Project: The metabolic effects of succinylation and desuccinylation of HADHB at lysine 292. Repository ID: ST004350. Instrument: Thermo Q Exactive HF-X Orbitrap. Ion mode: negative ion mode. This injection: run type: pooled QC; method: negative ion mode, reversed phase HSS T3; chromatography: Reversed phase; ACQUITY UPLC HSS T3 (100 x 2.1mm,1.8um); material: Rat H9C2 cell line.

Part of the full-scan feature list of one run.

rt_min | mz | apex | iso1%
7.68 | 89.0135 | 8.7e5 | -
7.68 | 170.0464 | 6.8e5 | -
7.68 | 182.0464 | 6.8e5 | -
7.68 | 159.0300 | 5.7e5 | -
7.69 | 299.2578 | 2.9e6 | 18
7.69 | 521.0828 | 8.8e5 | -
7.69 | 523.0744 | 4.6e5 | -
7.70 | 415.3062 | 4.5e6 | 24
7.70 | 325.2734 | 3.3e6 | -
7.70 | 254.2194 | 2.8e6 | -
7.70 | 391.2630 | 2.1e6 | 29
7.70 | 330.2518 | 1.5e6 | -
7.70 | 375.1841 | 1.0e6 | -
7.70 | 419.0210 | 5.9e5 | -
7.71 | 310.2207 | 1.6e6 | 25
7.71 | 384.3125 | 1.2e6 | -
7.71 | 250.1437 | 7.1e5 | -
7.71 | 443.0639 | 5.1e5 | -
7.73 | 106.0431 | 3.4e6 | -
7.73 | 119.0339 | 2.9e6 | -
7.73 | 91.0205 | 1.6e6 | -
7.73 | 135.0299 | 1.2e6 | -
7.73 | 171.1013 | 8.8e5 | -
7.73 | 94.0035 | 8.3e5 | -
7.73 | 171.1381 | 7.2e5 | -
7.73 | 114.0551 | 7.1e5 | -
7.73 | 118.0499 | 5.9e5 | -
7.73 | 441.0682 | 4.7e5 | -
7.74 | 339.3252 | 3.0e6 | 24
7.74 | 167.0367 | 1.9e6 | -
7.75 | 149.0088 | 4.8e6 | -
7.75 | 335.1533 | 2.3e6 | 24
7.75 | 719.1478 | 2.3e6 | 61
7.75 | 166.0392 | 2.1e6 | -
7.75 | 307.1205 | 2.0e6 | 22
7.75 | 387.1615 | 1.8e6 | 36
7.75 | 225.0614 | 1.1e6 | -
7.75 | 271.2092 | 6.6e5 | -
7.75 | 150.0077 | 4.7e5 | -
7.76 | 91.0208 | 5.2e6 | -
7.76 | 314.0776 | 4.6e6 | -
7.76 | 297.0470 | 3.0e6 | -
7.76 | 571.1116 | 2.5e6 | 54
7.76 | 315.0740 | 2.4e6 | -
7.76 | 93.0004 | 2.0e6 | -
7.76 | 108.0192 | 1.2e6 | -
7.76 | 490.2796 | 8.2e5 | -
7.76 | 298.0467 | 7.7e5 | -
7.76 | 329.2326 | 7.5e5 | -
7.76 | 790.5474 | 6.3e5 | -
7.76 | 132.0191 | 5.6e5 | -
7.76 | 150.0295 | 5.5e5 | -
7.76 | 99.0189 | 4.4e5 | -
7.78 | 481.3316 | 7.2e5 | -
7.78 | 299.0433 | 5.7e5 | -
7.79 | 147.0666 | 5.8e6 | -
7.79 | 171.0666 | 5.6e6 | 9
7.79 | 186.0771 | 5.5e6 | -
7.79 | 92.0241 | 5.0e6 | -
7.79 | 132.0554 | 4.6e6 | -
7.79 | 213.0887 | 4.5e6 | -
7.79 | 159.0669 | 3.9e6 | -
7.79 | 91.0292 | 3.7e6 | -
7.79 | 121.0506 | 3.7e6 | -
7.79 | 198.0781 | 3.5e6 | -
7.79 | 90.0085 | 3.2e6 | -
7.79 | 134.0347 | 3.2e6 | -
7.79 | 225.0884 | 3.0e6 | -
7.79 | 124.0505 | 2.9e6 | -
7.79 | 205.0726 | 2.8e6 | -
7.79 | 109.0395 | 2.7e6 | -
7.79 | 188.0934 | 2.5e6 | -
7.79 | 163.0614 | 2.2e6 | -
7.79 | 158.0465 | 2.2e6 | -
7.79 | 184.0622 | 2.1e6 | -
7.79 | 237.0894 | 2.1e6 | -
7.79 | 104.0244 | 2.1e6 | -
7.79 | 252.1002 | 2.0e6 | -
7.79 | 169.0512 | 1.8e6 | -
7.79 | 210.0774 | 1.8e6 | -
7.79 | 144.0559 | 1.8e6 | -
7.79 | 122.0352 | 1.8e6 | -
7.79 | 196.0617 | 1.6e6 | -
7.79 | 143.0348 | 1.6e6 | -
7.79 | 148.0508 | 1.5e6 | -
7.79 | 211.0728 | 1.5e6 | -
7.79 | 212.0939 | 1.4e6 | -
7.79 | 105.0446 | 1.3e6 | -
7.79 | 183.0663 | 1.3e6 | -
7.79 | 93.0081 | 1.3e6 | -
7.79 | 134.0589 | 1.2e6 | -
7.79 | 200.0929 | 1.2e6 | -
7.79 | 161.0823 | 1.2e6 | -
7.79 | 146.0713 | 1.2e6 | -
7.79 | 89.0134 | 1.1e6 | -
7.79 | 239.1045 | 1.1e6 | -
7.79 | 223.0729 | 1.1e6 | -
7.79 | 173.0459 | 1.1e6 | -
7.79 | 173.0825 | 1.1e6 | -
7.79 | 156.0557 | 1.1e6 | -
7.79 | 174.0774 | 1.1e6 | -
7.79 | 175.0613 | 1.1e6 | -
7.79 | 112.0505 | 1.0e6 | -
7.79 | 185.0823 | 9.9e5 | -
7.79 | 142.0402 | 9.7e5 | -
7.79 | 199.0725 | 9.6e5 | -
7.79 | 120.0192 | 9.4e5 | -
7.79 | 161.0457 | 8.9e5 | -
7.79 | 227.1048 | 8.9e5 | -
7.79 | 160.0621 | 8.7e5 | -
7.79 | 149.0459 | 8.2e5 | -
7.79 | 188.0569 | 8.0e5 | -
7.79 | 266.1154 | 7.8e5 | -
7.79 | 187.0618 | 7.6e5 | -
7.79 | 146.0351 | 7.5e5 | -
7.79 | 187.0729 | 7.5e5 | -
7.79 | 179.0558 | 7.3e5 | -
7.79 | 148.0617 | 7.1e5 | -
7.79 | 226.0832 | 6.8e5 | -
7.79 | 96.0080 | 6.8e5 | -
7.79 | 200.0571 | 6.4e5 | -
7.79 | 134.0714 | 6.2e5 | -
7.79 | 201.0884 | 5.8e5 | -
7.79 | 202.0727 | 5.5e5 | -
7.79 | 146.0463 | 5.4e5 | -
7.79 | 178.0608 | 5.2e5 | -
7.79 | 164.0456 | 4.9e5 | -
7.79 | 284.2675 | 4.6e5 | -
7.79 | 177.0773 | 4.4e5 | -
7.79 | 185.0459 | 4.3e5 | -
7.80 | 322.2743 | 4.3e5 | -
7.81 | 365.3411 | 4.1e6 | 26
7.81 | 242.1762 | 2.2e6 | 16
7.81 | 340.2861 | 1.4e6 | -
7.81 | 368.3164 | 5.9e5 | -
7.83 | 293.2475 | 1.5e6 | -
7.83 | 313.2389 | 1.2e6 | -
7.83 | 157.1224 | 9.4e5 | -
7.83 | 367.3209 | 5.4e5 | -
7.84 | 183.0037 | 9.2e5 | -
7.84 | 141.0163 | 5.3e5 | -
7.84 | 285.2249 | 4.9e5 | -
7.84 | 137.0232 | 4.8e5 | -
7.84 | 383.3528 | 4.5e5 | -
7.85 | 407.2476 | 3.7e6 | 33
7.85 | 411.1528 | 8.7e5 | -
7.87 | 269.2112 | 1.7e6 | -
7.87 | 337.1977 | 9.0e5 | -
7.87 | 381.2295 | 7.2e5 | -
7.87 | 301.2375 | 6.9e5 | -
7.87 | 790.5358 | 6.9e5 | -
7.87 | 339.2529 | 6.2e5 | -
7.88 | 172.0618 | 5.6e6 | -
7.88 | 157.0511 | 5.4e6 | -
7.88 | 130.0399 | 5.1e6 | -
7.88 | 133.0507 | 4.4e6 | -
7.88 | 121.0506 | 3.7e6 | -
7.88 | 118.0399 | 3.4e6 | -
7.88 | 159.0669 | 3.2e6 | -
7.88 | 120.0556 | 3.1e6 | -
7.88 | 92.0242 | 3.0e6 | -
7.88 | 134.0348 | 2.7e6 | -
7.88 | 163.0615 | 2.2e6 | -
7.88 | 323.2578 | 2.1e6 | -
7.88 | 158.0461 | 1.7e6 | -
7.88 | 309.2429 | 1.5e6 | -
7.88 | 422.2237 | 1.4e6 | -
7.88 | 472.3470 | 1.1e6 | -
7.88 | 175.0611 | 1.1e6 | -
7.88 | 518.3864 | 1.1e6 | 52
7.88 | 143.0349 | 1.0e6 | -
7.88 | 93.0083 | 9.5e5 | -
7.88 | 135.0300 | 8.8e5 | -
7.88 | 132.0383 | 7.9e5 | -
7.88 | 598.4980 | 7.8e5 | -
7.88 | 329.2683 | 6.0e5 | -
7.89 | 313.2751 | 5.4e6 | 17
7.89 | 390.2676 | 4.8e6 | -
7.89 | 337.3110 | 4.6e6 | 19
7.89 | 186.0774 | 4.4e6 | -
7.89 | 132.0554 | 3.5e6 | -
7.89 | 771.5150 | 3.3e6 | -
7.89 | 406.2428 | 3.1e6 | -
7.89 | 474.3602 | 2.8e6 | -
7.89 | 446.3306 | 2.2e6 | -
7.89 | 355.1577 | 2.1e6 | -
7.89 | 795.5199 | 1.6e6 | -
7.89 | 490.2809 | 1.5e6 | -
7.89 | 760.5292 | 8.8e5 | -
7.89 | 256.3036 | 7.9e5 | -
7.89 | 375.2577 | 6.6e5 | -
7.89 | 510.2909 | 6.0e5 | -
7.89 | 448.2748 | 5.9e5 | -
7.89 | 479.3567 | 5.7e5 | -
7.89 | 588.4640 | 5.6e5 | -
7.90 | 171.0665 | 4.1e6 | -
7.90 | 213.0887 | 3.2e6 | -
7.90 | 147.0666 | 2.9e6 | -
7.90 | 225.0886 | 2.8e6 | -
7.90 | 198.0780 | 2.7e6 | -
